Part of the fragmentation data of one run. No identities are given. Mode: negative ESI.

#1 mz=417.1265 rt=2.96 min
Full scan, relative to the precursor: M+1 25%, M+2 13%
287.064 | 100
257.115 | 47
142.070 | 33
230.061 | 25
42.997 | 17
143.050 | 17
186.054 | 17
99.053 | 8
214.050 | 8
336.065 | 8

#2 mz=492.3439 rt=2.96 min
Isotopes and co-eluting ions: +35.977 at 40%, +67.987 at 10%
492.343 | 100
196.034 | 11
417.115 | 11
267.228 | 5
281.242 | 5
78.955 | 3
92.926 | 3
197.973 | 3
198.955 | 3
200.052 | 3
224.065 | 3
224.078 | 3
250.961 | 3
287.054 | 3
295.258 | 3
417.285 | 3
418.135 | 3
419.106 | 3
431.115 | 3
449.095 | 3
456.003 | 3
456.303 | 3

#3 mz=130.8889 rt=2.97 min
130.888 | 100

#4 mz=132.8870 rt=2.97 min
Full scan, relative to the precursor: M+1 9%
97.932 | 100
78.959 | 50
100.926 | 25

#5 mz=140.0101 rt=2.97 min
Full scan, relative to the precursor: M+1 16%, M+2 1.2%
81.946 | 100
97.001 | 100

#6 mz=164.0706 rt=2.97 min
119.034 | 100
92.028 | 20
106.030 | 20
42.000 | 14
65.009 | 14
162.042 | 14
67.032 | 7
121.045 | 7
149.030 | 7

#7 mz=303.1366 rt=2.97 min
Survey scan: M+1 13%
130.086 | 100
46.995 | 24
169.142 | 24
172.044 | 16
42.998 | 8
58.030 | 8
71.046 | 8
110.027 | 8
128.065 | 8
130.063 | 8
135.028 | 8
135.048 | 8
142.073 | 8
143.119 | 8
158.066 | 8
211.143 | 8
211.157 | 8
217.141 | 8
284.915 | 8

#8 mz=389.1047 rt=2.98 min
272.073 | 100
301.079 | 100
389.102 | 100
74.023 | 50
229.058 | 50
230.059 | 50
253.158 | 50
258.918 | 50
271.070 | 50
313.092 | 50
319.168 | 50
329.059 | 50
344.089 | 50
371.947 | 50

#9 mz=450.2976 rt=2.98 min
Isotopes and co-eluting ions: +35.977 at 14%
224.076 | 100
140.007 | 50
196.040 | 50
253.216 | 50
330.069 | 50
379.232 | 50
390.104 | 50
78.957 | 25
134.050 | 25
154.055 | 25
164.061 | 25
204.061 | 25
230.051 | 25
240.076 | 25
243.059 | 25
253.196 | 25
318.885 | 25
330.082 | 25
361.104 | 25
390.112 | 25
390.270 | 25

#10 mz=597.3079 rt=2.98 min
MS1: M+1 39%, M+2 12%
597.306 | 100
450.299 | 46
437.251 | 37
153.000 | 18
419.250 | 18
437.275 | 18
224.069 | 9
239.004 | 9
253.214 | 9
283.253 | 9
464.989 | 9
519.256 | 9
579.291 | 9

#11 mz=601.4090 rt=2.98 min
601.406 | 100
597.302 | 84
552.307 | 51
327.226 | 34
597.278 | 34
152.996 | 17
519.262 | 17
566.273 | 17
597.337 | 17
597.391 | 17

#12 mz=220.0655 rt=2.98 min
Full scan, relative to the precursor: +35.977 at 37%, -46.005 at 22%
61.990 | 100

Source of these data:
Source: Homo sapiens
Instrument: ABI Sciex 6600 TripleTOF
Strain: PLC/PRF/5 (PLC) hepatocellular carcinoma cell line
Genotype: wild type
Material: Cultured cells
Sample: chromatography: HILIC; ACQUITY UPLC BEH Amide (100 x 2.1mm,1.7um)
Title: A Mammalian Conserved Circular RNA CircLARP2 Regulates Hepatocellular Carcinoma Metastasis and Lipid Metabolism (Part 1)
